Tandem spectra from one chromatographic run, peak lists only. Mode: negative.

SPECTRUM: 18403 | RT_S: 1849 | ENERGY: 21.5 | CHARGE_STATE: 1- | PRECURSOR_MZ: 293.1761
idx	Product m/z	rel. int.
1	71.013	10
2	112.985	11
3	166.890	10
4	193.158	2
5	220.147	10
6	221.154	65
7	236.105	100
8	260.878	87
9	261.880	2
10	293.178	50
END

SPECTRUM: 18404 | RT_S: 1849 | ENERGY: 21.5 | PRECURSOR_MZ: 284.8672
idx	Product m/z	rel. int.
1	70.976	8
2	112.984	6
3	158.889	12
4	252.877	100
5	284.870	5
END

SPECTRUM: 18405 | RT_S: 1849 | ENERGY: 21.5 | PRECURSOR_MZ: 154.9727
idx	Product m/z	rel. int.
1	58.990	12
2	60.986	29
3	68.994	20
4	101.037	2
5	111.044	2
6	111.080	2
7	112.984	100
8	154.973	2
END

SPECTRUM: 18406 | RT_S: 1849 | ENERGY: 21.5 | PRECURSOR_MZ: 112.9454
idx	Product m/z	rel. int.
1	68.994	100
END

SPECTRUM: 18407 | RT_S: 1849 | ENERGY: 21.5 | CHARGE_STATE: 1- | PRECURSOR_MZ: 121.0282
idx	Product m/z	rel. int.
1	57.147	3
2	61.987	3
3	69.661	27
4	94.028	4
5	97.268	3
6	119.390	2
7	121.028	100
END

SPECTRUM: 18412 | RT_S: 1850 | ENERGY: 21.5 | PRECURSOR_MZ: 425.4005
idx	Product m/z	rel. int.
1	59.012	11
2	71.048	10
3	71.052	7
4	71.055	5
5	199.833	4
6	267.787	7
7	296.843	5
8	299.779	4
9	378.233	4
10	425.401	100
END

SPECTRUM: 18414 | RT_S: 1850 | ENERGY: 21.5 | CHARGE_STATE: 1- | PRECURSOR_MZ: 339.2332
idx	Product m/z	rel. int.
1	163.112	3
2	339.233	100
END

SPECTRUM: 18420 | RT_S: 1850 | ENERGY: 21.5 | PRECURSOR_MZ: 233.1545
idx	Product m/z	rel. int.
1	112.984	11
2	138.999	40
3	157.885	3
4	159.893	3
5	188.942	10
6	200.866	5
7	200.939	12
8	201.864	4
9	201.940	12
10	233.155	100
END

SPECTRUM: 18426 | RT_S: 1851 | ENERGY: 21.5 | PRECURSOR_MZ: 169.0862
idx	Product m/z	rel. int.
1	69.033	5
2	71.013	5
3	71.049	6
4	97.064	13
5	125.060	8
6	125.096	100
7	134.864	8
8	134.893	11
9	138.112	5
10	169.086	42
END

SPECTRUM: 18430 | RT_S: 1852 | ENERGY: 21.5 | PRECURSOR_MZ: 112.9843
idx	Product m/z	rel. int.
1	59.049	2
2	68.994	100
3	112.984	9
END

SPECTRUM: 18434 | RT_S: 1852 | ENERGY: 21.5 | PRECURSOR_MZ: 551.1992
idx	Product m/z	rel. int.
1	68.994	13
2	112.984	100
END

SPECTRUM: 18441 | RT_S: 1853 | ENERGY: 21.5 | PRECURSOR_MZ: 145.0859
idx	Product m/z	rel. int.
1	70.046	10
2	70.050	6
3	83.049	14
4	99.080	8
5	99.924	9
6	100.932	38
7	101.059	17
8	115.919	100
9	116.919	10
10	145.086	14
END

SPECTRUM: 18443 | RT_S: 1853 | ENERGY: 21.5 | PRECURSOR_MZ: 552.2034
idx	Product m/z	rel. int.
1	68.994	10
2	112.984	100
3	113.988	7
4	210.017	2
5	210.215	2
6	298.767	3
7	517.109	3
END

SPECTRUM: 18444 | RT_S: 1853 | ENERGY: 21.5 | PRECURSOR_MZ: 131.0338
idx	Product m/z	rel. int.
1	50.897	12
2	65.958	12
3	71.047	40
4	71.051	33
5	71.054	19
6	85.064	43
7	87.044	100
8	99.924	22
9	113.925	42
10	131.034	42
END

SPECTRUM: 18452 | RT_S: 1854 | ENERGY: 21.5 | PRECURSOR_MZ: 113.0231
idx	Product m/z	rel. int.
1	68.994	100
END

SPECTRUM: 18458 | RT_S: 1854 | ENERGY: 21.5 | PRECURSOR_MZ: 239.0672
idx	Product m/z	rel. int.
1	102.956	3
2	144.871	3
3	160.841	9
4	163.887	9
5	164.895	11
6	176.099	3
7	195.139	28
8	206.942	29
9	223.028	15
10	239.068	100
END

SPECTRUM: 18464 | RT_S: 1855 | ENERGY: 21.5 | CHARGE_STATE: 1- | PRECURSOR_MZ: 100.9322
idx	Product m/z	rel. int.
1	57.033	2
2	83.929	2
3	100.932	100
END

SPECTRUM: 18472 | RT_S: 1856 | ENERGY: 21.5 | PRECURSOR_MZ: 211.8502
idx	Product m/z	rel. int.
1	118.923	3
2	167.107	3
3	179.858	100
4	180.858	48
5	211.849	14
END

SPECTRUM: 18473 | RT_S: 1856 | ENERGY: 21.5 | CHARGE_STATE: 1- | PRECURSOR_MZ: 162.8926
idx	Product m/z	rel. int.
1	61.987	2
2	91.021	2
3	118.991	6
4	119.049	6
5	162.893	100
END

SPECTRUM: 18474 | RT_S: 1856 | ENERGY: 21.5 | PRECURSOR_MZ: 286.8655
idx	Product m/z	rel. int.
1	112.984	8
2	144.975	3
3	160.888	11
4	216.207	3
5	254.875	100
6	254.902	4
7	255.874	3
8	286.866	4
END

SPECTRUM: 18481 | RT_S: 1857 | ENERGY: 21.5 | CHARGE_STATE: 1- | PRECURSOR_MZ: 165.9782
idx	Product m/z	rel. int.
1	57.974	1
2	134.006	1
3	149.970	1
4	165.978	100
END

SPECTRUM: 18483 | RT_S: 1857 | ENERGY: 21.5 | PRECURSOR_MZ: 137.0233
idx	Product m/z	rel. int.
1	93.033	100
2	93.044	14
3	108.020	15
4	137.023	77
END

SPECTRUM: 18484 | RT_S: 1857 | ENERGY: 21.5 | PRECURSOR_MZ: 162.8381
idx	Product m/z	rel. int.
1	69.920	18
2	91.021	2
3	118.991	4
4	119.049	5
5	162.838	100
END

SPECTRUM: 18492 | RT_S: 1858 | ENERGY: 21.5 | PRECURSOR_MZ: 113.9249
idx	Product m/z	rel. int.
1	57.033	4
2	59.049	5
3	68.994	100
4	69.998	89
5	71.046	4
6	71.051	3
7	71.054	3
8	97.930	4
9	113.925	23
END

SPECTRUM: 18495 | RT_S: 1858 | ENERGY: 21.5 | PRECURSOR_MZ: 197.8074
idx	Product m/z	rel. int.
1	61.987	1
2	70.095	1
3	101.979	1
4	103.975	5
5	112.984	4
6	160.841	10
7	162.838	26
8	197.807	100
END

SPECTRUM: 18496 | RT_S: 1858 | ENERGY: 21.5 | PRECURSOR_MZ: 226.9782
idx	Product m/z	rel. int.
1	68.994	7
2	112.984	100
END

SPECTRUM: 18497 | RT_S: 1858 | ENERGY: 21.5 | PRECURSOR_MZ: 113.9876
idx	Product m/z	rel. int.
1	57.033	3
2	59.049	3
3	68.994	100
4	69.998	93
5	97.930	4
6	113.988	17
END

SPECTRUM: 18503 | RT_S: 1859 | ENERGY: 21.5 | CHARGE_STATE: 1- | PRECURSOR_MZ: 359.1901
idx	Product m/z	rel. int.
1	66.094	20
2	108.092	24
3	112.984	47
4	192.035	24
5	233.166	100
6	295.181	38
END

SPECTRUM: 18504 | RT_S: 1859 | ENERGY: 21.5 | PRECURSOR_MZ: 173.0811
idx	Product m/z	rel. int.
1	59.012	9
2	76.957	6
3	78.953	11
4	111.080	49
5	112.984	21
6	127.112	7
7	129.091	5
8	129.878	7
9	156.894	5
10	173.081	100
END

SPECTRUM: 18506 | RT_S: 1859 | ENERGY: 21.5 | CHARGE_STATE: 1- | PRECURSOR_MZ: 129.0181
idx	Product m/z	rel. int.
1	58.060	16
2	61.987	29
3	85.028	100
4	101.023	19
5	129.018	41
END

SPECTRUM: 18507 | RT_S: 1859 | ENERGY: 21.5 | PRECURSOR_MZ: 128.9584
idx	Product m/z	rel. int.
1	85.028	100
2	99.924	15
END

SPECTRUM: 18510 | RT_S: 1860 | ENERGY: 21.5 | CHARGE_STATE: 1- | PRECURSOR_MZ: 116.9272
idx	Product m/z	rel. int.
1	73.028	3
2	99.924	11
3	100.924	1
4	116.927	100
END

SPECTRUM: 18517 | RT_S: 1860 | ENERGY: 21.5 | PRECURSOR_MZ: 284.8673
idx	Product m/z	rel. int.
1	112.984	5
2	158.889	11
3	252.877	100
4	252.904	4
END

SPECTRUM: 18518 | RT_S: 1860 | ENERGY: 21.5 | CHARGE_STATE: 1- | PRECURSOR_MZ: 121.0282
idx	Product m/z	rel. int.
1	70.973	9
2	70.977	5
3	94.028	3
4	121.028	100
END

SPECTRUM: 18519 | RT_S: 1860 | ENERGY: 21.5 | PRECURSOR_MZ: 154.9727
idx	Product m/z	rel. int.
1	58.990	10
2	60.986	27
3	68.994	17
4	101.037	2
5	111.080	3
6	112.984	100
7	154.973	3
END

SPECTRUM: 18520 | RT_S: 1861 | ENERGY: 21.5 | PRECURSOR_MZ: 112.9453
idx	Product m/z	rel. int.
1	59.049	2
2	68.994	100
END

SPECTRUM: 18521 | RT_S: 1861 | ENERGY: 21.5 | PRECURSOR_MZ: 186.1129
idx	Product m/z	rel. int.
1	67.009	2
2	125.096	44
3	131.000	2
4	142.897	10
5	148.866	3
6	158.880	2
7	158.892	15
8	186.113	100
END

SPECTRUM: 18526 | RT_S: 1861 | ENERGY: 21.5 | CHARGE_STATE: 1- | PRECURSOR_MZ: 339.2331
idx	Product m/z	rel. int.
1	163.111	4
2	339.233	100
END

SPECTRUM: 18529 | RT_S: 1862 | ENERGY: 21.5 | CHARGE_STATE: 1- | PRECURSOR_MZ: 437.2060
idx	Product m/z	rel. int.
1	68.994	9
2	112.984	100
END

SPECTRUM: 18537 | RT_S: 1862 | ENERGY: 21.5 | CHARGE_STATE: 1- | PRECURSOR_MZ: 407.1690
idx	Product m/z	rel. int.
1	68.994	8
2	70.056	45
3	90.952	5
4	112.984	100
5	160.910	5
6	309.227	4
7	370.319	5
END

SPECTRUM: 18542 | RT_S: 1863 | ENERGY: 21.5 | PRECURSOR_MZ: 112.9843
idx	Product m/z	rel. int.
1	59.049	2
2	68.994	100
3	112.984	11
END

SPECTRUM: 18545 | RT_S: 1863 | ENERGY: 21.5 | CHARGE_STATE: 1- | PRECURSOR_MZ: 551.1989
idx	Product m/z	rel. int.
1	68.994	11
2	112.984	100
END

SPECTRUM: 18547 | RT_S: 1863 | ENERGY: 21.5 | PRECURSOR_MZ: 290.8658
idx	Product m/z	rel. int.
1	164.888	11
2	258.876	100
3	290.866	3
END

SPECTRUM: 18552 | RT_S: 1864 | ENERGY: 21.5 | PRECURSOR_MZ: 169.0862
idx	Product m/z	rel. int.
1	71.049	8
2	97.064	7
3	109.969	5
4	125.059	11
5	125.096	100
6	134.864	9
7	141.091	6
8	144.038	4
9	157.819	5
10	169.086	55
END

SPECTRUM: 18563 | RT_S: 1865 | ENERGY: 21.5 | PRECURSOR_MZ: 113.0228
idx	Product m/z	rel. int.
1	59.049	2
2	68.994	100
END

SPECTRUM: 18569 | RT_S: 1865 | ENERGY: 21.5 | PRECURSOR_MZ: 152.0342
idx	Product m/z	rel. int.
1	78.958	2
2	108.044	2
3	122.036	5
4	134.095	2
5	152.034	100
END

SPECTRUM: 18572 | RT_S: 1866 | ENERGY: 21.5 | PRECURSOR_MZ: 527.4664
idx	Product m/z	rel. int.
1	71.049	7
2	71.053	4
3	112.984	5
4	115.920	5
5	212.910	14
6	215.934	5
7	241.914	15
8	325.844	4
9	435.422	5
10	527.466	100
END

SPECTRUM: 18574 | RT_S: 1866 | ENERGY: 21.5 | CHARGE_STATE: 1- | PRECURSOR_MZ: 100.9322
idx	Product m/z	rel. int.
1	53.077	2
2	57.033	4
3	100.932	100
END

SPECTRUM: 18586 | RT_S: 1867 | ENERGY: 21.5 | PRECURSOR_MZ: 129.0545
idx	Product m/z	rel. int.
1	61.987	38
2	70.063	100
3	70.067	50
4	85.028	75
5	101.023	34
6	129.054	24
END

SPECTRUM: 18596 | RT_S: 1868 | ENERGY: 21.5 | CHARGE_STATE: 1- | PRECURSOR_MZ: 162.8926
idx	Product m/z	rel. int.
1	118.991	5
2	119.049	5
3	135.044	2
4	162.893	100
END

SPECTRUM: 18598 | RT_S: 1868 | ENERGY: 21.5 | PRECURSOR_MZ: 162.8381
idx	Product m/z	rel. int.
1	118.992	8
2	119.049	7
3	162.838	100
END

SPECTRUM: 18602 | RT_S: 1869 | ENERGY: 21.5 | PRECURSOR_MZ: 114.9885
idx	Product m/z	rel. int.
1	68.994	100
2	70.940	23
3	71.012	13
4	71.049	6
5	97.930	14
6	99.924	55
7	114.989	10
END

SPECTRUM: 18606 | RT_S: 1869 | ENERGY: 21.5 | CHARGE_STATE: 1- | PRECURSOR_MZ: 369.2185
idx	Product m/z	rel. int.
1	190.012	4
2	232.987	12
3	233.166	69
4	295.182	100
END

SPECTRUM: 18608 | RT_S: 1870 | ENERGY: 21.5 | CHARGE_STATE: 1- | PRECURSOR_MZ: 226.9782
idx	Product m/z	rel. int.
1	68.994	8
2	112.984	100
END

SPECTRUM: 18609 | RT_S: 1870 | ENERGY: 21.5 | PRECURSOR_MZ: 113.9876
idx	Product m/z	rel. int.
1	57.033	3
2	59.049	5
3	68.994	100
4	69.998	83
5	97.930	3
6	113.988	17
END

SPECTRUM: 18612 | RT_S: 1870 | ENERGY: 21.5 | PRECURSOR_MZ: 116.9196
idx	Product m/z	rel. int.
1	73.028	31
2	99.924	100
3	100.925	7
END

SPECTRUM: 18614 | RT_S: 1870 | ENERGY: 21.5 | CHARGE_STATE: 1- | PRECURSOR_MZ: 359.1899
idx	Product m/z	rel. int.
1	65.986	24
2	108.005	21
3	112.984	58
4	226.976	24
5	233.165	100
6	238.101	22
7	272.736	21
8	295.182	74
9	359.187	37
END

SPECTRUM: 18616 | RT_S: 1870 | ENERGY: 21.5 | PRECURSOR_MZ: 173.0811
idx	Product m/z	rel. int.
1	59.012	10
2	70.901	13
3	76.957	6
4	78.953	11
5	99.924	7
6	111.080	42
7	112.984	16
8	129.091	7
9	129.878	7
10	173.081	100
END

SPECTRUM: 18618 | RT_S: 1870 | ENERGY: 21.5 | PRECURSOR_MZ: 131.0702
idx	Product m/z	rel. int.
1	85.064	45
2	87.044	100
3	92.935	11
4	99.924	17
5	113.023	13
6	113.925	31
7	131.070	85
END

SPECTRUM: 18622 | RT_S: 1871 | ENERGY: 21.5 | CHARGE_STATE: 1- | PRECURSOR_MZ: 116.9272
idx	Product m/z	rel. int.
1	73.028	3
2	99.924	11
3	100.924	1
4	116.927	100
END

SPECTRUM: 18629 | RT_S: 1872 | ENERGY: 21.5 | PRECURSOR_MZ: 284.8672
idx	Product m/z	rel. int.
1	70.977	7
2	112.984	5
3	158.890	11
4	252.877	100
5	252.904	4
6	284.867	3
END

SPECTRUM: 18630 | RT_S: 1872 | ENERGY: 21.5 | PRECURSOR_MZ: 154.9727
idx	Product m/z	rel. int.
1	58.990	11
2	60.986	28
3	68.994	18
4	111.080	2
5	112.984	100
6	154.972	2
END

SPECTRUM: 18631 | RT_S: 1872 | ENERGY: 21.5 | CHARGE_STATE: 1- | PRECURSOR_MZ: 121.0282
idx	Product m/z	rel. int.
1	61.987	3
2	67.946	2
3	89.069	2
4	94.028	6
5	121.028	100
END

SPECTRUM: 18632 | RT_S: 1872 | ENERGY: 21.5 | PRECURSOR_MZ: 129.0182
idx	Product m/z	rel. int.
1	61.987	26
2	85.028	100
3	101.023	20
4	129.018	51
END

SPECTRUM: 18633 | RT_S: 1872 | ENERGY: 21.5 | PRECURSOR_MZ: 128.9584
idx	Product m/z	rel. int.
1	61.987	21
2	85.028	100
3	85.100	15
4	99.924	18
5	101.023	18
6	117.053	14
END

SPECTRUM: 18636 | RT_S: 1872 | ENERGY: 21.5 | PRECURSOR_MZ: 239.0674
idx	Product m/z	rel. int.
1	71.047	9
2	71.054	7
3	102.955	6
4	160.841	8
5	163.887	10
6	164.895	9
7	195.139	26
8	206.942	32
9	223.028	17
10	239.067	100
END

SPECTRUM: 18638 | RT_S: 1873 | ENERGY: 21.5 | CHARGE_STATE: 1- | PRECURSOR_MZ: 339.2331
idx	Product m/z	rel. int.
1	163.112	4
2	339.233	100
END

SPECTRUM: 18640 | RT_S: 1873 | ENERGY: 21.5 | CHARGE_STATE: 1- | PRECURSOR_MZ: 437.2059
idx	Product m/z	rel. int.
1	68.994	10
2	112.984	100
END

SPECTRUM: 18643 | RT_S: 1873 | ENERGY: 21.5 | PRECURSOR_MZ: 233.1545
idx	Product m/z	rel. int.
1	112.984	16
2	138.999	46
3	157.884	4
4	159.893	6
5	188.943	10
6	200.866	5
7	200.940	15
8	201.864	4
9	201.940	20
10	233.155	100
END

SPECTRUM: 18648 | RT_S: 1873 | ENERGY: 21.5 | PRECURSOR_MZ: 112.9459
idx	Product m/z	rel. int.
1	59.049	2
2	68.994	100
END

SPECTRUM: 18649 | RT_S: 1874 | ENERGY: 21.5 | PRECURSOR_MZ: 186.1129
idx	Product m/z	rel. int.
1	59.012	3
2	99.924	4
3	125.096	45
4	139.890	2
5	142.897	11
6	148.864	4
7	158.892	18
8	167.022	2
9	186.113	100
END

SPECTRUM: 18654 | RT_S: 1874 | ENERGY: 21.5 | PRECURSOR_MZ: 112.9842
idx	Product m/z	rel. int.
1	59.049	2
2	68.994	100
3	112.984	10
END

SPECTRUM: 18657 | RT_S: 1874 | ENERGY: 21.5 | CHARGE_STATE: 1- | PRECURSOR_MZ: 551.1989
idx	Product m/z	rel. int.
1	68.994	11
2	112.984	100
END

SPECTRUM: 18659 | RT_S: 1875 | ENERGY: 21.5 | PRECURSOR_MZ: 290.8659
idx	Product m/z	rel. int.
1	164.888	13
2	258.876	100
3	290.867	3
END

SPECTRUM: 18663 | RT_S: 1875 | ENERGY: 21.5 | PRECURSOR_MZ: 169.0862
idx	Product m/z	rel. int.
1	59.926	4
2	71.049	11
3	97.064	12
4	109.091	5
5	125.060	5
6	125.096	100
7	130.141	4
8	134.864	8
9	134.893	5
10	169.086	48
END

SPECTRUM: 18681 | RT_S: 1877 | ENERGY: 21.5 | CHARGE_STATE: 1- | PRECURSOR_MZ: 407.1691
idx	Product m/z	rel. int.
1	68.994	7
2	112.984	100
3	185.210	4
4	287.926	4
END

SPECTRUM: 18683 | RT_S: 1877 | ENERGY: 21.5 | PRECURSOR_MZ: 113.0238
idx	Product m/z	rel. int.
1	59.049	2
2	68.994	100
END

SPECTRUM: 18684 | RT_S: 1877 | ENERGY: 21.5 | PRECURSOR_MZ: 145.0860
idx	Product m/z	rel. int.
1	71.047	5
2	71.051	4
3	83.049	13
4	99.080	7
5	99.924	8
6	100.932	36
7	101.059	16
8	115.919	100
9	116.920	9
10	145.086	10
END

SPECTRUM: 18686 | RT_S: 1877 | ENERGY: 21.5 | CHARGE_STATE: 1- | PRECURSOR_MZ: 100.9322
idx	Product m/z	rel. int.
1	57.033	2
2	100.932	100
END

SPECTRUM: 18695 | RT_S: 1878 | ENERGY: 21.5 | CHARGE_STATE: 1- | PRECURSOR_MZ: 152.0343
idx	Product m/z	rel. int.
1	64.022	2
2	100.110	2
3	108.044	4
4	122.036	6
5	152.034	100
END

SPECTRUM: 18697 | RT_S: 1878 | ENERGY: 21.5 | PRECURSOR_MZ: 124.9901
idx	Product m/z	rel. int.
1	96.959	100
2	107.115	8
3	124.990	86
END

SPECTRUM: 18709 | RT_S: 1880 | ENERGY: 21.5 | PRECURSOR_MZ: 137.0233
idx	Product m/z	rel. int.
1	93.033	100
2	98.071	4
3	108.020	18
4	137.023	93
END

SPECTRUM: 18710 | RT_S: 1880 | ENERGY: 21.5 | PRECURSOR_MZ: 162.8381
idx	Product m/z	rel. int.
1	89.948	2
2	118.992	6
3	119.049	7
4	158.823	2
5	162.838	100
END

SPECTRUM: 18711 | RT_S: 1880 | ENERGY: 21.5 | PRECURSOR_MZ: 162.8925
idx	Product m/z	rel. int.
1	71.012	2
2	91.021	2
3	93.953	1
4	118.992	4
5	119.049	5
6	162.893	100
END

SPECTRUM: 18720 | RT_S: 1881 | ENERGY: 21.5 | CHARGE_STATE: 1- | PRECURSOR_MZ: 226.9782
idx	Product m/z	rel. int.
1	68.994	8
2	112.984	100
END

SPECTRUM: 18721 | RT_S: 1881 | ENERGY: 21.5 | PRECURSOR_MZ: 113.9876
idx	Product m/z	rel. int.
1	57.033	3
2	59.049	6
3	68.994	100
4	69.998	81
5	113.988	15
END

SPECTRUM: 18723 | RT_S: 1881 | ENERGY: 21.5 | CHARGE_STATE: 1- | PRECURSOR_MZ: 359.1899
idx	Product m/z	rel. int.
1	86.035	21
2	112.984	68
3	193.203	24
4	233.165	100
5	295.181	48
END

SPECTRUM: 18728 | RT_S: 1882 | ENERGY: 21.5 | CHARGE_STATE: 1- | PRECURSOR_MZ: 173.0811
idx	Product m/z	rel. int.
1	59.012	9
2	76.957	7
3	78.953	10
4	111.080	50
5	112.984	15
6	116.927	6
7	127.112	5
8	129.054	7
9	129.878	5
10	173.081	100
END

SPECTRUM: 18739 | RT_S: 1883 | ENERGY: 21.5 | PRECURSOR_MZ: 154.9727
idx	Product m/z	rel. int.
1	58.990	10
2	60.986	29
3	68.994	18
4	101.037	2
5	112.984	100
6	154.973	3
END

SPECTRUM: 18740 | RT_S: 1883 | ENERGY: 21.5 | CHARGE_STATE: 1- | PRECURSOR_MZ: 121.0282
idx	Product m/z	rel. int.
1	50.065	2
2	61.987	3
3	76.102	2
4	94.028	4
5	121.028	100
END

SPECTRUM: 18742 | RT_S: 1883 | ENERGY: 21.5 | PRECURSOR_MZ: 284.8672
idx	Product m/z	rel. int.
1	112.984	5
2	158.890	8
3	252.877	100
4	252.904	4
5	284.868	3
END

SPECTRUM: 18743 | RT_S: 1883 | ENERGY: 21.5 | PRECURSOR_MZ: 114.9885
idx	Product m/z	rel. int.
1	50.045	4
2	51.066	4
3	68.994	100
4	71.012	6
5	71.048	4
6	97.930	16
7	99.924	59
8	114.988	6
END

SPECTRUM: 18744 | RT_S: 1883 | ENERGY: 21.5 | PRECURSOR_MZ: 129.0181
idx	Product m/z	rel. int.
1	50.041	14
2	61.987	30
3	85.028	100
4	129.018	40
END

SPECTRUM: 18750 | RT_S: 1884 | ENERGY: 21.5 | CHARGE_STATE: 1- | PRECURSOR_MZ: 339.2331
idx	Product m/z	rel. int.
1	163.111	4
2	339.233	100
END

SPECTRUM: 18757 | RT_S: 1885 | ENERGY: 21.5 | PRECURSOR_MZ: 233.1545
idx	Product m/z	rel. int.
1	112.984	15
2	137.003	4
3	138.999	48
4	157.884	3
5	159.893	4
6	188.942	11
7	200.865	6
8	200.939	17
9	201.940	17
10	233.155	100
END

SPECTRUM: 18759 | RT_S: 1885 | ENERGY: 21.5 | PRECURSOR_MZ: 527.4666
idx	Product m/z	rel. int.
1	70.903	10
2	91.020	3
3	115.919	3
4	116.928	3
5	199.850	5
6	212.910	11
7	215.933	3
8	241.913	16
9	435.422	5
10	527.467	100
END

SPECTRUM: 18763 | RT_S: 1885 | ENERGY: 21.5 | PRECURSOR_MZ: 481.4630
idx	Product m/z	rel. int.
1	59.012	13
2	74.071	3
3	148.898	3
4	199.851	5
5	212.911	15
6	309.902	22
7	347.176	4
8	395.845	4
9	409.311	8
10	481.465	100
END

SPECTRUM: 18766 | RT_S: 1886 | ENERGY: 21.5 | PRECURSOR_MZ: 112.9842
idx	Product m/z	rel. int.
1	68.994	100
2	112.984	10
END

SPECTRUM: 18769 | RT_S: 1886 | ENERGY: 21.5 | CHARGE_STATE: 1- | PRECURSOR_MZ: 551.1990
idx	Product m/z	rel. int.
1	68.994	10
2	112.984	100
END

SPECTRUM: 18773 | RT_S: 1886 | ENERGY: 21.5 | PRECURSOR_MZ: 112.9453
idx	Product m/z	rel. int.
1	59.049	2
2	68.994	100
END

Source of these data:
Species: Solanum lycopersicum
Acquired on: Thermo Q Exactive Plus Orbitrap
Sample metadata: strain: Moneymaker; method: C30 reversed phase, negative mode; extract: isopropanol/chloroform/methanol lipid extraction; material: roots; treatment: control (no waterlogging); chromatography: Reversed phase; Thermo Accucore C30 (150 x 2.1mm,2.6um)
Data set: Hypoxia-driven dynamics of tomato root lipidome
